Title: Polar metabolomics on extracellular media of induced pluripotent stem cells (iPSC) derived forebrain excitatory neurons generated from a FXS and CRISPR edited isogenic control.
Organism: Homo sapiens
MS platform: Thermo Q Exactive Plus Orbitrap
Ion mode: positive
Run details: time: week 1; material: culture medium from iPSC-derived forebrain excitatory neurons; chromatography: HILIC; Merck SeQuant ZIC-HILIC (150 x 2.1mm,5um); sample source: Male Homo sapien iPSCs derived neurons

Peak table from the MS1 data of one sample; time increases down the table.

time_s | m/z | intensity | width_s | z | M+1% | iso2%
528 | 160.097 | 5.3e4 | 73 | - | - | -
528 | 170.092 | 4.7e4 | 68 | - | - | -
528 | 152.107 | 4.6e4 | 17 | - | - | -
528 | 163.087 | 4.3e4 | 10 | - | - | -
528 | 193.095 | 4.1e4 | 10 | - | - | -
528 | 427.154 | 4.0e4 | 10 | - | - | -
528 | 188.071 | 3.7e4 | 16 | - | - | -
528 | 198.124 | 3.3e4 | 20 | - | - | -
529 | 263.146 | 1.2e5 | 54 | - | - | -
529 | 156.094 | 1.0e5 | 20 | - | - | -
529 | 600.136 | 9.0e4 | 39 | - | - | -
529 | 358.113 | 8.8e4 | 13 | - | - | -
529 | 199.986 | 6.0e4 | 38 | - | - | -
529 | 215.094 | 4.9e4 | 19 | - | - | -
529 | 175.144 | 4.9e4 | 65 | - | - | -
529 | 101.060 | 4.7e4 | 10 | - | - | -
529 | 214.012 | 3.6e4 | 14 | - | - | -
531 | 110.076 | 1.2e5 | 9 | - | - | -
531 | 196.039 | 6.5e4 | 23 | - | - | -
531 | 423.183 | 5.3e4 | 17 | - | - | -
531 | 144.138 | 4.3e4 | 25 | - | - | -
531 | 109.102 | 3.7e4 | 48 | - | - | -
531 | 249.054 | 3.7e4 | 9 | - | - | -
532 | 152.082 | 9.1e4 | 130 | - | - | -
532 | 176.103 | 8.5e4 | 15 | - | - | -
532 | 600.283 | 7.2e4 | 41 | - | - | -
532 | 149.060 | 3.8e4 | 68 | - | - | -
532 | 209.038 | 3.7e4 | 12 | - | - | -
532 | 192.102 | 3.5e4 | 12 | - | - | -
532 | 235.180 | 2.9e4 | 15 | - | - | -
534 | 266.087 | 9.1e4 | 12 | - | - | -
534 | 205.971 | 5.3e4 | 20 | - | - | -
535 | 159.076 | 1.1e5 | 15 | - | - | -
535 | 225.016 | 6.2e4 | 13 | - | - | -
535 | 189.994 | 5.3e4 | 15 | - | - | -
535 | 175.090 | 3.9e4 | 23 | - | - | -
537 | 162.076 | 1.8e5 | 15 | - | - | -
537 | 124.041 | 1.2e5 | 36 | - | - | -
537 | 182.023 | 6.0e4 | 16 | - | - | -
537 | 168.012 | 5.2e4 | 15 | - | - | -
537 | 138.058 | 4.1e4 | 9 | - | - | -
537 | 238.118 | 3.8e4 | 16 | - | - | -
537 | 163.075 | 3.5e4 | 54 | - | - | -
538 | 206.055 | 7.6e4 | 20 | - | - | -
538 | 91.095 | 4.8e4 | 70 | - | - | -
538 | 174.149 | 3.9e4 | 10 | - | - | -
538 | 108.081 | 3.3e4 | 12 | - | - | -
538 | 151.035 | 3.3e4 | 52 | - | - | -
540 | 180.077 | 6.5e4 | 44 | - | - | -
540 | 203.184 | 3.3e4 | 13 | - | - | -
540 | 105.070 | 2.9e4 | 17 | - | - | -
540 | 113.060 | 2.6e4 | 16 | - | - | -
541 | 128.954 | 3.7e5 | 10 | - | - | -
541 | 148.133 | 7.5e4 | 20 | - | - | -
541 | 121.084 | 3.9e4 | 48 | - | - | -
541 | 103.055 | 3.1e4 | 13 | - | - | -
541 | 162.092 | 2.3e4 | 7 | - | - | -
542 | 219.073 | 5.2e4 | 31 | - | - | -
542 | 171.959 | 3.9e4 | 28 | - | - | -
542 | 154.061 | 3.1e4 | 44 | - | - | -
544 | 161.096 | 7.9e4 | 48 | - | - | -
544 | 218.039 | 6.5e4 | 23 | - | - | -
544 | 136.950 | 5.6e4 | 26 | - | - | -
544 | 134.118 | 4.7e4 | 45 | - | - | -
544 | 156.102 | 4.0e4 | 74 | - | - | -
544 | 208.170 | 3.6e4 | 31 | - | - | -
544 | 184.108 | 3.4e4 | 15 | - | - | -
544 | 206.067 | 2.3e4 | 9 | - | - | -
544 | 156.149 | 2.3e4 | 12 | - | - | -
545 | 180.044 | 5.7e4 | 20 | - | - | -
545 | 158.084 | 4.4e4 | 28 | - | - | -
545 | 179.093 | 3.9e4 | 31 | - | - | -
545 | 279.101 | 3.1e4 | 13 | - | - | -
547 | 110.068 | 5.9e4 | 7 | - | - | -
547 | 184.097 | 3.4e4 | 22 | - | - | -
547 | 236.164 | 3.2e4 | 23 | - | - | -
547 | 226.122 | 3.0e4 | 17 | - | - | -
547 | 207.018 | 2.5e4 | 12 | - | - | -
548 | 296.098 | 4.5e5 | 13 | 1 | 11 | -
548 | 278.087 | 2.9e5 | 12 | - | - | -
548 | 261.088 | 1.3e5 | 7 | - | - | -
548 | 137.984 | 1.0e5 | 28 | - | - | -
548 | 318.079 | 9.7e4 | 10 | - | - | -
548 | 96.958 | 8.0e4 | 26 | - | - | -
548 | 340.061 | 7.2e4 | 13 | - | - | -
548 | 162.929 | 6.3e4 | 22 | - | - | -
548 | 118.092 | 5.3e4 | 35 | - | - | -
548 | 287.017 | 3.6e4 | 31 | - | - | -
548 | 235.050 | 3.4e4 | 23 | - | - | -
548 | 212.033 | 3.3e4 | 20 | - | - | -
548 | 164.128 | 3.2e4 | 28 | - | - | -
548 | 142.098 | 3.1e4 | 35 | - | - | -
548 | 162.102 | 2.8e4 | 7 | - | - | -
550 | 114.092 | 3.4e5 | 140 | - | - | -
550 | 118.083 | 9.8e4 | 20 | - | - | -
550 | 122.007 | 8.4e4 | 23 | - | - | -
550 | 260.076 | 7.0e4 | 12 | - | - | -
550 | 144.928 | 7.0e4 | 29 | - | - | -
550 | 195.974 | 4.7e4 | 22 | - | - | -
550 | 165.068 | 4.0e4 | 29 | - | - | -
